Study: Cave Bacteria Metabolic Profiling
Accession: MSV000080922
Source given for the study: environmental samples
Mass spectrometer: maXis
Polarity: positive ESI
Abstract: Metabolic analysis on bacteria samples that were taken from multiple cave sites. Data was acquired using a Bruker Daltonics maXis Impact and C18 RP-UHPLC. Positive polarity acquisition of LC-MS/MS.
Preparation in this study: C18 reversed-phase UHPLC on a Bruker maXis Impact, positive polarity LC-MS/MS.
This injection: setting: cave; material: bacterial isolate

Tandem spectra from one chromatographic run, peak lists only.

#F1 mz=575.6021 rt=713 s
peaks = [(103.934, 4), (123.091, 3), (186.218, 6), (200.238, 16), (214.983, 3), (228.270, 15), (265.253, 4), (267.951, 3), (270.073, 3), (270.317, 100), (271.320, 19), (272.320, 3), (298.352, 4), (342.223, 4)]

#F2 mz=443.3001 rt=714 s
peaks = [(101.110, 12), (144.002, 13), (172.207, 10), (194.125, 11), (200.238, 89), (201.242, 17), (258.083, 11), (264.012, 13), (310.111, 14), (315.201, 11), (320.067, 11), (332.903, 13), (353.194, 12), (443.299, 100)]

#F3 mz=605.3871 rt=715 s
peaks = [(119.069, 15), (130.163, 14), (186.226, 15), (200.237, 67), (217.151, 14), (242.286, 25), (256.302, 46), (270.316, 77), (271.330, 27), (336.176, 14), (369.242, 14), (493.338, 12), (545.181, 12), (605.390, 100)]

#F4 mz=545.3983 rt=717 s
peaks = [(200.239, 100), (201.242, 17), (270.317, 17), (271.319, 4)]

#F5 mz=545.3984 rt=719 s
peaks = [(116.146, 2), (200.239, 100), (201.242, 19), (270.318, 13), (271.321, 3)]

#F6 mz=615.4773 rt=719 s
peaks = [(186.223, 4), (200.239, 16), (201.234, 3), (270.317, 100), (271.321, 23), (272.317, 3)]

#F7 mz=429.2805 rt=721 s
peaks = [(116.144, 12), (142.831, 6), (144.169, 8), (153.105, 7), (200.238, 33), (201.246, 10), (228.274, 8), (267.089, 7), (381.111, 9), (383.280, 6), (401.294, 6), (409.177, 9), (427.366, 9), (429.283, 100)]

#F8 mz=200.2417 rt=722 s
peaks = [(114.129, 1), (116.145, 22), (117.148, 2), (200.239, 100)]

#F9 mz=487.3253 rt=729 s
peaks = [(130.159, 4), (144.174, 15), (186.220, 4), (193.060, 4), (200.198, 5), (200.237, 100), (201.239, 10), (228.272, 10), (256.296, 5), (270.317, 15), (271.323, 7), (314.790, 4), (445.883, 5), (487.325, 45)]

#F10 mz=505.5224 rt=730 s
peaks = [(186.222, 2), (200.238, 10), (228.269, 3), (242.284, 4), (270.316, 100), (271.319, 19), (503.319, 4)]

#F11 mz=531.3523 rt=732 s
peaks = [(130.161, 4), (144.172, 4), (186.223, 12), (200.238, 20), (201.240, 6), (242.285, 4), (243.289, 4), (256.300, 11), (257.306, 4), (270.316, 100), (271.319, 22), (272.317, 3), (298.348, 10), (531.348, 30)]

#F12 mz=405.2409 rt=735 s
peaks = [(74.917, 6), (116.141, 7), (128.146, 5), (130.160, 100), (131.162, 26), (144.183, 6), (155.176, 6), (197.066, 5), (200.236, 29), (202.234, 5), (218.136, 5), (242.287, 8), (270.314, 8), (333.214, 5)]

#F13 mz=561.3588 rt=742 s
peaks = [(130.157, 11), (200.130, 13), (200.237, 52), (214.253, 12), (228.273, 16), (254.157, 14), (267.081, 11), (270.315, 64), (271.320, 25), (298.342, 20), (338.277, 12), (388.115, 11), (525.081, 11), (561.358, 100)]

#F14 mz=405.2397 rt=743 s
peaks = [(116.143, 4), (128.160, 5), (129.148, 8), (130.159, 100), (131.160, 18), (132.164, 9), (144.178, 7), (187.227, 4), (200.237, 26), (201.240, 8), (242.285, 10), (243.282, 5), (270.317, 5), (270.329, 5)]

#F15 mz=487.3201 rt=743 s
peaks = [(94.111, 5), (140.128, 4), (144.175, 12), (146.950, 5), (172.206, 5), (200.173, 5), (200.238, 100), (201.241, 24), (205.201, 5), (228.261, 7), (256.290, 9), (270.315, 32), (271.320, 9), (487.323, 59)]

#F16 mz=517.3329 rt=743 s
peaks = [(88.115, 12), (130.153, 9), (172.204, 26), (200.237, 76), (201.238, 14), (228.267, 14), (242.283, 41), (243.286, 21), (244.218, 11), (256.297, 16), (270.318, 23), (271.319, 13), (284.329, 13), (517.335, 100)]

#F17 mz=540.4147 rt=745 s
peaks = [(81.998, 7), (121.101, 6), (130.163, 7), (168.045, 7), (195.167, 6), (200.238, 100), (201.239, 7), (224.124, 6), (228.266, 11), (256.305, 10), (270.314, 52), (271.328, 9), (477.831, 8), (496.832, 9)]

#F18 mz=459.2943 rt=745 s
peaks = [(111.097, 2), (116.145, 2), (128.148, 3), (157.911, 2), (172.205, 4), (182.098, 2), (186.219, 4), (200.196, 2), (200.238, 100), (201.242, 8), (270.317, 14), (271.325, 4), (415.136, 2), (459.293, 13)]

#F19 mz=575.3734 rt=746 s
peaks = [(140.995, 6), (154.970, 6), (188.232, 6), (200.236, 34), (201.238, 6), (228.269, 31), (229.271, 8), (232.840, 6), (242.284, 6), (256.305, 9), (270.316, 100), (271.318, 30), (298.346, 6), (575.371, 33)]

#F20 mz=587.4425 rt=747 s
peaks = [(124.832, 12), (151.080, 10), (151.939, 10), (179.058, 15), (186.216, 11), (196.113, 10), (200.237, 37), (242.283, 100), (243.286, 30), (244.231, 15), (256.297, 23), (270.319, 25), (271.320, 16), (362.942, 10)]

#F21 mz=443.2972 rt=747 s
peaks = [(107.964, 7), (116.145, 12), (168.904, 6), (191.016, 7), (195.948, 6), (200.240, 45), (201.241, 9), (202.248, 7), (228.255, 7), (248.954, 7), (249.127, 6), (316.219, 7), (327.192, 6), (443.295, 100)]

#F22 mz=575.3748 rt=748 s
peaks = [(186.225, 9), (200.237, 29), (208.899, 5), (228.266, 29), (229.275, 14), (242.285, 11), (270.315, 100), (271.316, 19), (272.333, 6), (298.348, 7), (326.072, 6), (447.156, 5), (529.383, 7), (575.374, 40)]

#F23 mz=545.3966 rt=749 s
peaks = [(200.238, 100), (201.241, 16), (270.315, 16), (271.316, 3)]

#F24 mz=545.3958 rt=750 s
peaks = [(200.238, 100), (201.241, 19), (270.315, 18), (271.318, 3)]

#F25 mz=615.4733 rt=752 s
peaks = [(200.237, 11), (201.239, 3), (270.315, 100), (271.319, 22), (272.324, 6)]

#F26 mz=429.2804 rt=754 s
peaks = [(47.029, 12), (173.864, 14), (200.240, 32), (200.881, 8), (203.221, 8), (242.281, 11), (271.314, 9), (301.778, 9), (331.213, 8), (342.173, 11), (344.236, 9), (380.206, 9), (421.020, 11), (429.283, 100)]

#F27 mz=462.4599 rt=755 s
peaks = [(116.143, 2), (200.237, 100), (201.242, 17), (202.246, 3), (228.269, 3), (242.278, 2), (270.314, 14), (271.314, 2)]

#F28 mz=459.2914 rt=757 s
peaks = [(62.043, 3), (116.144, 5), (130.157, 4), (151.951, 2), (172.211, 3), (184.212, 2), (186.229, 4), (200.238, 100), (201.200, 2), (201.235, 7), (228.269, 3), (270.315, 17), (271.321, 3), (459.290, 11)]

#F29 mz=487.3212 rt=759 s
peaks = [(123.917, 6), (131.003, 5), (132.079, 4), (144.175, 12), (183.048, 4), (186.218, 5), (200.082, 6), (200.237, 100), (201.238, 11), (228.269, 6), (270.314, 23), (271.316, 10), (307.984, 6), (487.321, 75)]

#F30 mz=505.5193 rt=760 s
peaks = [(186.221, 3), (200.237, 17), (201.238, 3), (242.285, 8), (270.315, 100), (271.317, 19), (503.318, 6)]

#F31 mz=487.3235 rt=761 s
peaks = [(144.177, 7), (145.172, 4), (146.120, 6), (198.802, 5), (200.237, 100), (201.239, 22), (202.246, 5), (228.267, 18), (256.194, 4), (257.306, 4), (270.315, 22), (271.314, 11), (296.330, 4), (487.324, 75)]

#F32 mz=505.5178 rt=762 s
peaks = [(186.222, 3), (200.236, 13), (228.269, 5), (242.282, 6), (270.314, 100), (271.317, 22), (272.327, 4), (503.318, 6)]

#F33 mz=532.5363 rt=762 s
peaks = [(144.173, 2), (186.222, 7), (187.225, 2), (200.237, 18), (201.241, 6), (256.299, 8), (270.314, 100), (271.316, 23), (298.343, 5)]

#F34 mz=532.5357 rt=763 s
peaks = [(130.159, 2), (186.222, 8), (200.237, 27), (201.237, 7), (229.939, 2), (256.301, 6), (257.302, 4), (270.315, 100), (271.318, 27), (272.322, 6), (298.346, 4), (379.771, 2), (485.271, 2)]

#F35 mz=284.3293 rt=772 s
peaks = [(100.114, 15), (115.962, 33), (186.220, 63), (192.875, 14), (200.234, 13), (201.240, 13), (202.876, 11), (210.883, 18), (212.876, 12), (228.895, 16), (230.863, 29), (230.887, 22), (233.901, 16), (284.331, 100)]

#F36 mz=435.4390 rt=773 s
peaks = [(116.142, 3), (200.236, 100), (201.240, 21), (270.316, 13), (271.319, 5)]

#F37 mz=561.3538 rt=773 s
peaks = [(130.160, 23), (141.051, 11), (185.205, 10), (186.220, 12), (200.236, 50), (214.254, 16), (228.272, 11), (229.274, 11), (256.302, 11), (270.313, 44), (298.341, 37), (326.386, 12), (559.381, 11), (561.359, 100)]

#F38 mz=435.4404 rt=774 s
peaks = [(116.144, 5), (200.237, 100), (201.239, 13), (202.243, 2), (270.315, 16), (271.315, 2)]

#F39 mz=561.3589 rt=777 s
peaks = [(99.075, 10), (130.154, 10), (200.236, 68), (201.239, 27), (215.253, 11), (243.052, 11), (256.295, 13), (270.316, 46), (271.319, 16), (272.309, 10), (298.343, 54), (441.860, 10), (477.831, 13), (561.360, 100)]

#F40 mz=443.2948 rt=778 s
peaks = [(116.147, 9), (130.162, 9), (177.091, 9), (200.237, 59), (201.245, 10), (228.263, 16), (270.322, 10), (272.270, 11), (294.126, 9), (328.995, 8), (350.856, 10), (439.443, 10), (441.216, 9), (443.294, 100)]

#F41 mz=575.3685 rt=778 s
peaks = [(186.222, 15), (200.235, 47), (228.269, 39), (229.266, 15), (230.283, 8), (242.283, 10), (270.315, 100), (271.318, 31), (298.348, 38), (299.350, 12), (529.374, 13), (531.372, 9), (532.942, 8), (575.371, 56)]

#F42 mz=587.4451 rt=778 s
peaks = [(177.221, 7), (186.221, 12), (200.237, 43), (201.244, 13), (216.204, 7), (242.283, 100), (244.980, 6), (256.293, 18), (259.225, 7), (270.313, 31), (298.342, 10), (299.348, 6), (540.309, 6), (587.448, 6)]

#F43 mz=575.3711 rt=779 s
peaks = [(102.123, 6), (116.140, 9), (131.162, 10), (144.065, 7), (200.237, 24), (228.266, 30), (229.268, 9), (270.314, 100), (271.319, 29), (295.341, 6), (299.347, 7), (450.137, 6), (513.036, 6), (575.370, 55)]

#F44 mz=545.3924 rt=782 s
peaks = [(200.237, 100), (201.240, 18), (270.314, 13), (271.318, 4)]

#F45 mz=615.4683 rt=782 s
peaks = [(186.223, 4), (200.237, 14), (270.314, 100), (271.318, 27), (272.320, 3)]

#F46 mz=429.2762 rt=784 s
peaks = [(82.942, 7), (136.079, 7), (194.060, 6), (200.234, 17), (201.239, 12), (203.013, 7), (228.272, 9), (243.222, 6), (270.309, 7), (317.902, 6), (318.122, 8), (359.834, 7), (366.067, 8), (429.277, 100)]

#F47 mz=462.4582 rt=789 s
peaks = [(200.237, 100), (201.239, 16), (202.242, 2), (270.314, 11)]

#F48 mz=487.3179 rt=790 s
peaks = [(115.969, 3), (143.974, 4), (158.017, 4), (168.960, 4), (169.030, 4), (170.008, 5), (200.237, 100), (201.235, 22), (228.269, 7), (256.302, 12), (270.315, 16), (298.346, 5), (479.837, 4), (487.319, 59)]

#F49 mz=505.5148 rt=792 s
peaks = [(92.923, 2), (130.163, 3), (187.222, 2), (200.236, 28), (201.239, 3), (228.265, 4), (229.271, 2), (242.282, 11), (243.285, 3), (270.313, 100), (271.316, 21), (272.324, 2), (313.181, 4), (503.311, 3)]

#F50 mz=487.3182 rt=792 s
peaks = [(51.015, 6), (116.140, 4), (144.172, 9), (190.125, 6), (200.236, 100), (201.239, 15), (228.270, 14), (242.279, 5), (256.293, 9), (270.312, 18), (271.317, 7), (324.968, 5), (441.253, 6), (487.320, 68)]

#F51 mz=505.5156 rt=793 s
peaks = [(95.079, 2), (99.005, 2), (114.070, 2), (116.141, 2), (158.191, 2), (170.200, 2), (200.236, 24), (201.239, 3), (228.268, 9), (242.282, 7), (270.314, 100), (271.314, 19), (272.314, 4), (503.311, 8)]

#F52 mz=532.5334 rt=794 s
peaks = [(186.218, 2), (200.236, 14), (201.241, 5), (242.278, 4), (256.298, 6), (257.302, 3), (270.223, 3), (270.314, 100), (271.318, 18), (272.319, 3), (298.347, 4)]

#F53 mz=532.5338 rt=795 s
peaks = [(102.129, 2), (186.219, 4), (200.235, 14), (201.241, 3), (242.277, 3), (256.299, 10), (257.298, 2), (270.313, 100), (271.317, 15), (272.323, 4), (298.345, 3)]

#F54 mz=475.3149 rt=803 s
peaks = [(130.157, 3), (200.237, 100), (201.239, 22), (242.281, 6), (270.311, 2), (473.304, 10)]

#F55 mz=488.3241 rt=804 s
peaks = [(83.869, 4), (101.982, 4), (130.158, 4), (144.174, 19), (200.098, 4), (200.236, 100), (201.239, 29), (228.264, 9), (229.263, 7), (256.302, 4), (270.312, 16), (271.313, 10), (434.738, 5), (488.323, 31)]

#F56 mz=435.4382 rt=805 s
peaks = [(116.142, 6), (200.237, 100), (201.239, 15), (270.312, 11), (271.319, 4)]

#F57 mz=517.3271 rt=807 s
peaks = [(169.221, 7), (172.203, 27), (200.236, 59), (201.241, 23), (228.261, 10), (242.283, 35), (243.288, 14), (244.246, 6), (256.298, 24), (257.307, 10), (270.312, 33), (271.317, 11), (284.318, 7), (517.328, 100)]

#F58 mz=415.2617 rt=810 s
peaks = [(149.078, 6), (155.011, 7), (167.825, 8), (200.126, 6), (200.237, 100), (201.241, 9), (205.061, 7), (230.871, 6), (247.025, 6), (271.310, 6), (313.178, 8), (345.168, 6), (345.220, 6), (415.261, 41)]

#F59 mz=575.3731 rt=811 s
peaks = [(130.156, 8), (155.832, 9), (200.236, 45), (201.240, 18), (228.267, 62), (229.272, 12), (242.280, 13), (270.317, 100), (271.317, 34), (298.344, 16), (299.352, 10), (336.807, 9), (561.513, 9), (575.373, 60)]

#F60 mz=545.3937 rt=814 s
peaks = [(200.237, 100), (201.240, 15), (270.315, 15), (271.316, 4)]

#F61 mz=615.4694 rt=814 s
peaks = [(186.222, 4), (200.236, 11), (270.315, 100), (271.316, 24), (272.325, 3)]

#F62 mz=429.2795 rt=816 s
peaks = [(140.144, 7), (144.997, 6), (158.058, 7), (178.077, 9), (200.237, 49), (211.076, 8), (249.082, 6), (250.886, 10), (309.272, 9), (335.943, 8), (365.308, 6), (371.239, 7), (386.158, 7), (429.280, 100)]

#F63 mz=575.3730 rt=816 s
peaks = [(119.114, 8), (130.154, 9), (200.238, 40), (201.249, 11), (214.169, 11), (228.267, 72), (229.277, 20), (242.284, 20), (244.234, 9), (270.315, 100), (271.324, 25), (298.345, 11), (299.341, 8), (575.371, 59)]

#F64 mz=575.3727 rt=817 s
peaks = [(116.149, 10), (171.898, 9), (199.175, 9), (200.237, 63), (201.241, 9), (228.265, 33), (229.268, 18), (270.169, 10), (270.314, 100), (271.315, 48), (298.348, 15), (313.157, 8), (507.242, 8), (575.369, 74)]

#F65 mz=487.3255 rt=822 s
peaks = [(144.174, 7), (165.913, 3), (172.211, 3), (200.110, 4), (200.238, 100), (201.240, 11), (228.267, 7), (242.285, 6), (265.952, 3), (270.315, 17), (271.316, 6), (273.256, 3), (395.824, 3), (487.323, 49)]

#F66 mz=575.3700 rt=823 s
peaks = [(135.931, 7), (193.076, 8), (200.240, 27), (201.243, 10), (228.268, 56), (229.275, 17), (242.280, 13), (256.295, 7), (270.316, 100), (271.325, 23), (298.352, 17), (299.347, 9), (314.308, 11), (575.374, 62)]

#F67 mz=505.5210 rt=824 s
peaks = [(80.085, 2), (158.193, 3), (186.224, 4), (200.237, 36), (201.243, 4), (228.266, 3), (242.284, 12), (243.284, 7), (244.223, 4), (270.192, 3), (270.315, 100), (271.318, 23), (272.333, 3), (503.316, 6)]

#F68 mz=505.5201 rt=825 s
peaks = [(123.075, 2), (200.238, 16), (201.241, 4), (228.269, 3), (242.284, 12), (243.287, 3), (270.315, 100), (271.320, 31), (272.320, 3), (503.318, 9)]

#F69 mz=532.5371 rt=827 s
peaks = [(130.160, 3), (186.222, 3), (200.238, 15), (201.244, 3), (242.288, 2), (256.300, 5), (270.316, 100), (271.316, 15), (272.326, 3), (298.348, 4)]

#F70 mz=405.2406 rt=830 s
peaks = [(95.061, 6), (115.115, 6), (128.146, 15), (130.160, 100), (131.161, 33), (132.157, 6), (144.178, 6), (186.225, 5), (200.237, 25), (201.243, 10), (202.244, 6), (270.307, 7), (314.300, 5), (359.154, 5)]

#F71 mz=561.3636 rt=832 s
peaks = [(130.159, 12), (144.183, 10), (146.914, 9), (200.237, 50), (201.243, 22), (214.248, 16), (214.269, 16), (228.271, 12), (242.295, 9), (253.729, 9), (270.311, 42), (271.321, 21), (298.348, 32), (561.360, 100)]

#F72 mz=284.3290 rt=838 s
peaks = [(115.964, 6), (127.980, 5), (172.203, 7), (184.205, 6), (186.219, 84), (187.223, 15), (200.238, 19), (210.883, 6), (228.266, 15), (228.895, 6), (230.866, 6), (234.898, 6), (240.264, 6), (284.328, 100)]

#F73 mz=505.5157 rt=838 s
peaks = [(186.221, 4), (200.236, 10), (270.313, 100), (271.316, 19)]
